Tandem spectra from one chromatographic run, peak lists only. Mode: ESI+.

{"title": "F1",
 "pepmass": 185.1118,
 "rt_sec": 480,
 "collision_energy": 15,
 "mz": [75.0222,97.9858,99.9601,120.9728,129.0459,130.0209,134.9848,135.0526,136.9627,138.9809,138.9987,141.0666,142.0692,155.0672,157.0790,171.0851],
 "intensity": [360,418,323,1000,563,691,745,382,273,418,455,364,563,909,673,345]}

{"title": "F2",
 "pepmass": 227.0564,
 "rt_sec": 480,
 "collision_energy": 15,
 "mz": [106.9715,116.9608,117.0635,129.0632,130.9096,139.0477,153.0190,153.0650,166.0690,182.0101,195.1116,213.0852],
 "intensity": [302,206,608,147,323,392,304,431,853,1000,167,784]}

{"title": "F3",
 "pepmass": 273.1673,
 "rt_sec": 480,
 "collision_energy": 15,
 "mz": [90.9634,97.9473,99.1045,110.0666,114.9457,118.0218,131.9195,134.9899,135.0777,144.9362,145.0850,146.0561,153.0144,177.9667,189.0538,199.9486,215.0207,217.0372,235.0453,240.8758,257.0621,258.2416],
 "intensity": [310,213,213,688,960,299,378,310,339,300,204,320,233,223,436,592,514,427,1000,223,233,766]}

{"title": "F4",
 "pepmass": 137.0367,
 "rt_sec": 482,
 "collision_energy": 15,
 "mz": [61.0059,96.9586,98.9556,137.0374],
 "intensity": [830,1000,307,182]}

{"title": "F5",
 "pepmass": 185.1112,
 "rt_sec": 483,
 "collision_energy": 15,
 "mz": [91.0468,105.0643,118.9907,134.0886,137.0046,138.9800,142.0717,144.0297,156.0759,157.0852,172.1073,173.0884],
 "intensity": [427,385,744,359,1000,564,872,769,795,385,820,487]}

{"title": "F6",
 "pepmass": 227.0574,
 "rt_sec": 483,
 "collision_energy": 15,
 "mz": [97.9249,97.9828,114.9456,126.9227,130.9216,141.0621,144.9893,145.0599,145.0984,157.0616,163.1083,185.0547,187.0706,189.9395,201.0081,207.0100,207.9969],
 "intensity": [338,253,451,578,310,704,1000,549,535,394,278,352,465,294,493,704,324]}

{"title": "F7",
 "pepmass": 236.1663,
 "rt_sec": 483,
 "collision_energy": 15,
 "mz": [59.0248,61.0025,87.0552,89.0519,92.0505,100.9293,101.9057,104.0639,109.0563,121.0379,137.0371,143.0842,146.0647,147.1113,159.0554,181.0740,192.1055,193.0434,193.9620,197.0234,200.9953,208.0771],
 "intensity": [428,330,857,187,1000,187,352,363,220,220,472,539,396,517,275,374,539,165,571,165,220,450]}

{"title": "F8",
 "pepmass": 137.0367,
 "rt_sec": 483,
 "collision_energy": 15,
 "mz": [98.9531,106.0032,108.9563,112.0194],
 "intensity": [260,1000,146,208]}

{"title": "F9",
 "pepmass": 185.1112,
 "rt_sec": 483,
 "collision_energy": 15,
 "mz": [77.0002,84.9397,120.9725,137.0020,152.0350,153.0001,157.0833,178.9953],
 "intensity": [857,768,614,271,1000,282,414,414]}

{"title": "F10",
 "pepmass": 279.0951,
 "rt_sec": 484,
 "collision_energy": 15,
 "mz": [56.9590,109.9764,114.9458,139.0373,150.0869,157.0166,159.9913,171.0296,173.0512,179.0065,183.0341,201.0437,202.0433,202.0500,203.0574,207.9863,217.0331,218.0354,235.0436,237.0508,264.0890,279.0966],
 "intensity": [64,97,163,64,77,67,39,44,96,68,162,1000,81,67,47,89,104,52,229,93,61,626]}

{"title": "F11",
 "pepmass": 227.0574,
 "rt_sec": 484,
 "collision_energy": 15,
 "mz": [107.9097,111.0726,114.0381,116.9435,118.9848,122.9694,127.0468,153.0461,158.9810,179.0309,182.0731,192.9774,212.9679],
 "intensity": [218,368,402,816,1000,218,230,264,287,287,287,310,494]}

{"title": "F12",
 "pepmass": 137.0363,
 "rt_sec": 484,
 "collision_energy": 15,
 "mz": [98.9560,103.6505],
 "intensity": [293,1000]}

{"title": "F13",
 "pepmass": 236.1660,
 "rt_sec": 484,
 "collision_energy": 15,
 "mz": [61.0042,87.0546,88.0601,89.0337,103.0513,114.9466,131.0296,132.8661,135.0940,136.0021,137.0355,139.0184,149.0196,153.0497,154.9745,155.0808,155.9422,160.0653,161.0963,195.0302,196.0303,228.8281],
 "intensity": [465,551,173,339,252,386,260,205,234,291,307,307,173,480,252,197,394,220,354,173,205,1000]}

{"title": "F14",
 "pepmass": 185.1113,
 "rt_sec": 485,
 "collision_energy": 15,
 "mz": [78.0272,84.9558,92.0505,115.0487,120.9702,128.0814,129.0627,137.0047,138.9805,138.9852,143.0830,160.1047,161.1262,162.9111,170.0918,171.0982],
 "intensity": [515,691,382,382,573,279,588,1000,577,129,206,324,397,221,632,382]}

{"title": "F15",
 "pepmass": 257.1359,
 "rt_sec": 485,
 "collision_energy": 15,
 "mz": [99.9574,132.8954,132.9338,132.9698,136.9834,139.1065,141.9805,163.0720,166.9766,169.0601,174.0110,185.0968,186.0317,200.1379,201.1092,239.0708,241.0793,242.1904,257.1350],
 "intensity": [20,13,28,43,17,49,19,19,38,46,12,14,25,24,20,12,27,17,1000]}

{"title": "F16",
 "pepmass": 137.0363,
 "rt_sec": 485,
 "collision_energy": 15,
 "mz": [51.9200,96.9951,98.9536,124.0153,135.0701,137.0368],
 "intensity": [712,508,475,1000,966,407]}

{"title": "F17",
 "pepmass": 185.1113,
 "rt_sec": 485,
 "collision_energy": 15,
 "mz": [91.0467,118.9857,118.9967,124.9652,130.0210,134.9854,137.0026,138.0019,138.9836,143.0687,150.0020,152.0585,153.0582,154.0645,154.9773,157.0862,171.0994],
 "intensity": [312,281,208,156,427,281,229,146,1000,167,573,854,250,229,167,292,271]}

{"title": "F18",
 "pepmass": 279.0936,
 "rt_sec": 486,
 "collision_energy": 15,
 "mz": [109.0939,114.9468,129.0682,145.0812,150.9262,154.0752,171.0303,171.0347,173.0473,177.9302,187.1096,201.0425,202.0433,202.0489,218.0353,221.0279,231.0355,235.0440,237.0142,260.0992,263.0403,279.0946],
 "intensity": [59,106,203,98,56,48,226,106,236,56,56,1000,79,157,115,62,59,245,86,59,64,540]}

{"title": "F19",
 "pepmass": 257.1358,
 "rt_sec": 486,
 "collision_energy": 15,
 "mz": [60.0741,83.0405,98.0682,110.9529,125.0303,128.9813,129.9364,142.0562,156.1985,160.9859,173.0491,176.1236,177.0465,183.0723,188.1694,194.2258,213.9483,226.0487,232.8677,252.2595,254.1851,257.1365],
 "intensity": [52,48,39,71,66,37,51,54,39,51,46,44,56,39,102,39,37,39,44,63,41,1000]}

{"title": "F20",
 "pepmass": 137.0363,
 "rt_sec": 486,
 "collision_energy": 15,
 "mz": [96.9543,98.9531,98.9787,99.0610,101.0716,111.0922,121.0835,125.9658,137.0338],
 "intensity": [483,936,1000,319,894,851,404,447,936]}

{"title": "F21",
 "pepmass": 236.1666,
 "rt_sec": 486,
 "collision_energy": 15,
 "mz": [59.0253,65.0313,87.0356,107.8915,109.0271,115.0499,116.0851,123.0220,125.0190,131.0802,134.8773,154.0138,167.9165,171.1124,175.1084,190.0721,190.0931,192.0796,194.9971,195.0255,195.9569,209.0815],
 "intensity": [373,333,507,467,800,240,827,307,1000,520,880,240,320,533,733,320,347,707,347,507,387,320]}

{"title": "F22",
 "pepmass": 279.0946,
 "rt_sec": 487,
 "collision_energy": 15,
 "mz": [92.0601,114.9436,114.9485,128.0559,130.0083,138.0377,147.0066,152.0582,154.0730,154.9529,159.1133,160.0736,173.0478,201.0438,202.0471,215.0142,217.0343,235.0449,235.1423,236.0463,250.2416,279.0959],
 "intensity": [63,108,146,156,58,151,102,118,60,72,74,62,135,814,524,121,278,469,56,103,102,1000]}

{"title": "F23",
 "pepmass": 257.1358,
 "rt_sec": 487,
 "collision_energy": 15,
 "mz": [100.9112,115.0464,120.0714,132.9660,134.9683,144.0468,156.0878,173.0409,173.0596,174.9276,191.0684,199.1473,208.0413,213.1465,238.1014,257.1369],
 "intensity": [31,11,14,26,11,12,58,30,68,46,29,46,83,65,19,1000]}

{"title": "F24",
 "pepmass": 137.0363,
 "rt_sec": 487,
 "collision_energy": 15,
 "mz": [58.0132,76.9957,84.9887,93.0578,115.0088,120.0691],
 "intensity": [353,1000,723,338,539,785]}

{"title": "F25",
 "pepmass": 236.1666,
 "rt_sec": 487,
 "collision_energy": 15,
 "mz": [91.0505,109.0613,114.9456,115.0910,116.0896,118.0218,119.0838,129.0643,130.9973,134.0909,139.0700,140.9238,148.0216,161.0541,161.9631,166.0412,175.0562,193.0975,194.0900,195.2477,205.1120,217.1212],
 "intensity": [1000,214,478,396,225,278,432,234,441,315,559,478,838,522,297,216,243,243,234,252,279,847]}

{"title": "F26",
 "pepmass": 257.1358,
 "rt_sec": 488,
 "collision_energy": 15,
 "mz": [67.0791,90.0858,91.9972,93.1042,96.9671,125.0219,127.1169,131.0424,132.1330,137.8928,139.9362,157.1613,158.8790,178.0093,180.9346,198.9453,200.0367,205.2549,219.0466,241.2388,249.0555,257.1364],
 "intensity": [31,33,50,95,54,49,99,38,54,34,49,83,46,32,34,42,42,36,56,48,39,1000]}

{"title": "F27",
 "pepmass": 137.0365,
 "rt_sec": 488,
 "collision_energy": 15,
 "mz": [93.0619,98.9531,106.0039,121.0699,121.9479],
 "intensity": [280,547,1000,187,253]}

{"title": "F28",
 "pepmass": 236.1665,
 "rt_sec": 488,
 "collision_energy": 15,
 "mz": [84.8793,87.0582,89.0370,91.0493,95.0783,104.9758,115.0891,133.9087,139.9874,146.0706,151.9555,154.8984,166.9579,171.1165,172.1146,178.0141,179.0625,189.9709,195.0267,197.0703,197.0784,207.7909],
 "intensity": [448,562,357,573,323,385,385,406,656,479,552,438,396,479,281,312,333,573,1000,668,290,844]}

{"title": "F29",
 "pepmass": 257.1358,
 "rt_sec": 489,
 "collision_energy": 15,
 "mz": [60.0719,73.0606,105.0629,112.9670,118.9925,121.0215,130.9723,136.9150,147.0748,158.9537,161.0237,174.9334,177.9791,185.0552,188.9938,190.0111,198.9338,209.1231,219.1076,240.0284,254.1251,257.1366],
 "intensity": [18,53,29,29,65,38,18,26,20,33,58,28,20,61,19,32,20,40,25,57,20,1000]}

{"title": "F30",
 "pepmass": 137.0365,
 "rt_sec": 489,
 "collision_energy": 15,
 "mz": [94.0091,98.9553,121.0325,121.0794],
 "intensity": [793,722,1000,689]}

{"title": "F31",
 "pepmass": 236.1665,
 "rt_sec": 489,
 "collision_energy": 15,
 "mz": [87.0542,89.0370,91.0144,104.0640,105.0669,118.0597,119.0447,126.9538,127.0007,129.0619,137.0375,139.0140,139.0287,149.0491,151.0547,157.0879,158.8642,177.1432,179.0324,195.0293,218.0981,222.0870],
 "intensity": [165,496,142,252,157,180,283,213,457,386,1000,213,504,189,150,504,346,157,527,748,433,181]}

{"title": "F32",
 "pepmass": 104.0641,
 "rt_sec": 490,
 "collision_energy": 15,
 "mz": [51.2138],
 "intensity": [1000]}

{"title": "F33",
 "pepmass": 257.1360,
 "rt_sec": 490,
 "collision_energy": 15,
 "mz": [52.9026,62.0072,116.1572,119.0769,130.9191,144.0277,148.9849,154.1942,156.2015,159.1519,163.0796,194.0818,196.1252,198.9690,202.2079,203.0206,206.8845,242.0649,246.2368,248.7962,254.8014,257.1337],
 "intensity": [114,111,274,215,198,104,105,211,133,83,118,155,102,109,118,90,84,232,100,142,112,1000]}

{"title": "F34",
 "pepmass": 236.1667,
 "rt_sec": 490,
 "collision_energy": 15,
 "mz": [89.0343,93.0641,115.0159,115.0908,132.8976,133.0169,137.0359,137.0929,148.8391,149.0329,151.0539,163.0329,166.9946,175.1135,178.0229,179.0608,191.1396,194.0157,194.9649,194.9820,197.2227,213.0380],
 "intensity": [1000,708,439,329,378,573,378,281,183,207,378,354,207,549,232,305,195,402,207,378,268,281]}

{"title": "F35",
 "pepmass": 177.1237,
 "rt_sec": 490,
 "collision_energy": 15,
 "mz": [76.9984,119.0248,137.0364,138.0368,138.0438],
 "intensity": [35,48,1000,64,43]}

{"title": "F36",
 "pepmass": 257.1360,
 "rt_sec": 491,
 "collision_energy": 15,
 "mz": [73.0572,81.0629,92.0422,105.0631,106.0599,130.9182,131.0801,134.9594,134.9671,135.0375,141.0652,148.9315,167.0793,171.0379,174.0057,180.9394,213.0477,218.9881,228.1313,231.8702,234.9521,257.1378],
 "intensity": [65,159,126,113,78,61,113,88,133,159,139,68,104,136,68,104,94,65,68,155,139,1000]}

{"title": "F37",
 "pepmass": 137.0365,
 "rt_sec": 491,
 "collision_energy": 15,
 "mz": [54.1283,71.2086,126.0133,137.0343],
 "intensity": [296,321,1000,531]}

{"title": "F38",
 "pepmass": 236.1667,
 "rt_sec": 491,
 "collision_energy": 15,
 "mz": [87.0578,88.0887,91.0450,93.0654,114.9409,117.0666,125.0927,132.8733,135.0040,137.0352,142.0750,147.9915,151.0328,154.9025,155.0309,167.9897,178.0098,181.0600,195.0260,196.0247,197.0232],
 "intensity": [1000,263,77,89,158,113,251,93,85,61,97,89,125,146,130,170,57,146,182,190,231]}

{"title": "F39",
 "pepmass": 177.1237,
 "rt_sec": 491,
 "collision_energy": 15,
 "mz": [76.9991,91.0469,91.0508,93.0641,119.0260,137.0369,138.0368,138.0415],
 "intensity": [32,32,63,43,69,1000,106,46]}

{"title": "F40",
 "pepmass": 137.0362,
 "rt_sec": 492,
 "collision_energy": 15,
 "mz": [63.9643,69.0600,75.8880,85.9188,89.9131,101.9719,108.0752,117.8437,118.0577,122.1605,128.8802,130.0443,130.1064,132.0567,133.0565,133.9492],
 "intensity": [1000,366,704,211,690,747,633,464,493,352,563,380,310,211,366,211]}

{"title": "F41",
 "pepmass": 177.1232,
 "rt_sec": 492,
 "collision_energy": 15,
 "mz": [91.0475,131.0762,137.0369,138.0397],
 "intensity": [40,122,1000,140]}

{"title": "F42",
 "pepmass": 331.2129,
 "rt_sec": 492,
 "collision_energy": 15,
 "mz": [54.9953,110.9712,124.9814,130.0695,130.9173,148.9302,161.0906,193.0579,196.0334,215.1207,227.1384,230.9902,231.0943,235.0461,243.1369,251.0180,252.0516,259.8396,273.1969,306.9253,308.2950,331.2135],
 "intensity": [16,16,11,11,14,9,10,10,15,14,12,23,15,16,32,10,14,10,28,41,12,1000]}

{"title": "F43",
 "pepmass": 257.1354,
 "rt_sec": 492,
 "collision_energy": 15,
 "mz": [78.9787,126.0393,130.9223,131.9169,132.9683,133.0277,138.9812,152.0601,160.0438,165.1412,176.9282,188.9157,197.0415,216.9366,217.9536,218.0247,239.0018,257.1355],
 "intensity": [97,72,232,163,73,62,80,73,97,83,100,100,97,62,280,76,90,1000]}

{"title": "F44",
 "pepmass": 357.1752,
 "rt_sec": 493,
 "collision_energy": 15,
 "mz": [83.0770,119.0826,124.0717,126.0049,139.0373,151.0329,157.0769,169.0856,179.0291,183.0108,197.0415,207.8759,217.0284,219.1420,221.0559,257.0779,258.8631,277.0064,296.9207,322.2200,331.0474,340.2185],
 "intensity": [615,539,549,670,417,857,406,417,539,428,341,330,374,363,406,483,297,517,428,406,1000,308]}

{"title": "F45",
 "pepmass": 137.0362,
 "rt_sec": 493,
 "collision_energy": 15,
 "mz": [86.0290,128.5261,135.0242],
 "intensity": [1000,1000,483]}

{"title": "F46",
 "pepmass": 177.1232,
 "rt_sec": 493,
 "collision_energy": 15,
 "mz": [76.9979,137.0368,138.0387,139.0386],
 "intensity": [32,1000,132,35]}

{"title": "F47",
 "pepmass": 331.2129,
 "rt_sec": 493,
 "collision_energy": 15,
 "mz": [112.9855,130.9173,132.9928,172.9330,185.0551,198.0696,199.0588,209.0475,227.1646,237.9952,243.0688,251.0199,252.9647,269.7725,270.9340,271.0483,271.9519,276.8797,284.2505,284.8983,290.1554,331.2127],
 "intensity": [8,8,6,12,7,7,6,15,7,10,11,14,7,10,9,6,6,9,8,7,20,1000]}

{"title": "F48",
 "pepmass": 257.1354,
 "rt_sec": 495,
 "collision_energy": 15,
 "mz": [115.9583,121.0930,130.0447,130.9198,130.9423,132.9352,135.0738,139.0503,140.9113,146.0135,158.9801,160.1157,174.9354,176.9275,194.0525,198.9508,216.9427,234.7682,240.0725,242.1003,257.1346],
 "intensity": [181,229,217,759,289,398,832,313,181,325,205,482,277,603,759,1000,253,217,578,169,952]}

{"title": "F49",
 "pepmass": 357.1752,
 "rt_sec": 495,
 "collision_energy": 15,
 "mz": [84.0237,120.9701,129.0497,138.0005,161.1269,172.9335,173.0005,179.0305,182.8822,196.9463,197.0439,197.8650,207.8730,213.1080,214.0415,219.0665,240.0490,245.8370,257.8745,261.0907,279.0884,314.0837],
 "intensity": [239,315,221,337,326,242,253,358,316,1000,232,274,484,442,453,790,232,368,221,337,347,221]}

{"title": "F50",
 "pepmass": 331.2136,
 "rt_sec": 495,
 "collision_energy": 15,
 "mz": [83.0887,88.0858,149.1448,150.1857,168.1377,171.9172,185.0551,196.0178,199.9579,214.9134,237.9724,243.9975,248.0666,256.1906,259.7433,268.0840,278.0933,285.8864,298.1183,317.8292,328.6784,331.2137],
 "intensity": [9,7,6,11,13,8,14,6,7,7,7,8,12,8,15,12,40,6,6,11,14,1000]}

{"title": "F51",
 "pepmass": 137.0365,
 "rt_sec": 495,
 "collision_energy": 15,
 "mz": [72.0682,89.1175,93.0605,95.0789,98.9531,109.8534,124.0134,124.0190],
 "intensity": [1000,866,624,580,357,379,754,338]}

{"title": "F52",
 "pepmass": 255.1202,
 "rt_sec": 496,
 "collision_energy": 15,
 "mz": [81.0633,82.0578,95.9625,105.0607,128.0553,129.8957,130.9442,137.0923,140.9111,148.9276,150.8219,195.9550,197.0370,205.9050,214.1124,214.8837,214.9628,229.7650,229.9572,234.8118,253.0829,255.1239],
 "intensity": [96,119,167,90,122,170,170,90,225,77,84,106,84,161,312,145,77,132,90,183,96,1000]}

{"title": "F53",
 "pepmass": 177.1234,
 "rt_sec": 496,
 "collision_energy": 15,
 "mz": [76.9980,91.0479,94.0082,119.0263,137.0364,138.0396,139.0340],
 "intensity": [56,86,39,34,1000,124,67]}

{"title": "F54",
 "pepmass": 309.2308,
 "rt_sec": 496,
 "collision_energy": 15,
 "mz": [74.9503,114.0879,114.9475,126.0302,136.0715,156.8852,174.9549,178.0733,193.9413,203.0720,208.9017,211.8774,228.0490,250.9318,251.0632,274.2241,274.7366,278.1338,284.0450,295.0630,305.8334,307.0757],
 "intensity": [427,821,1000,517,765,438,810,584,450,427,787,506,798,416,517,618,394,394,551,405,753,641]}

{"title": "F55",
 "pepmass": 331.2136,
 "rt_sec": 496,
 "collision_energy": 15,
 "mz": [251.0203,328.2115,331.2131],
 "intensity": [5,7,1000]}

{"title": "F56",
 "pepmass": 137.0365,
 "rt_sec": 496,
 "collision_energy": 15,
 "mz": [95.9664,106.0585,124.0110],
 "intensity": [317,400,1000]}

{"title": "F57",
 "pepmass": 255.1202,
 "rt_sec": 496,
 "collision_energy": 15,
 "mz": [84.0783,96.9182,128.9392,130.9210,134.0090,150.9820,153.0515,155.0811,171.0754,172.0824,172.9088,183.8292,194.9578,196.9680,197.0036,198.9379,203.0358,212.9674,236.0066,248.0567,248.0722,255.1177],
 "intensity": [336,326,398,398,571,275,459,347,296,316,408,234,224,387,377,328,255,469,602,245,418,1000]}

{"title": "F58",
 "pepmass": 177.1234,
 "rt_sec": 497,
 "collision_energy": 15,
 "mz": [76.9979,91.0477,119.0230,137.0367,138.0360,138.0415,139.0357],
 "intensity": [36,108,51,1000,97,64,57]}

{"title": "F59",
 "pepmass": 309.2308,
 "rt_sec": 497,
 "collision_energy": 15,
 "mz": [55.9264,63.0006,116.1038,117.0658,130.9198,131.0428,131.9272,135.0586,144.1105,147.9908,148.9296,163.0554,164.0279,166.9410,176.0547,182.9927,208.9973,209.8738,227.8771,232.2032,235.0436,295.0564],
 "intensity": [1000,306,279,158,325,548,315,214,241,418,362,185,399,260,186,316,481,334,158,288,854,186]}

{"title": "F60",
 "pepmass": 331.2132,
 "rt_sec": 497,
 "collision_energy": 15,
 "mz": [96.9263,111.0138,116.9240,145.8263,152.0579,152.9785,195.7822,196.9622,224.7599,246.7549,252.0208,257.8659,265.1787,267.2847,268.0712,270.7316,279.9287,301.2811,307.1034,315.7614,331.2136],
 "intensity": [7,12,5,12,5,7,36,9,5,8,5,5,8,9,7,6,11,31,6,8,1000]}

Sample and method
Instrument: Waters SYNAPT G2-S
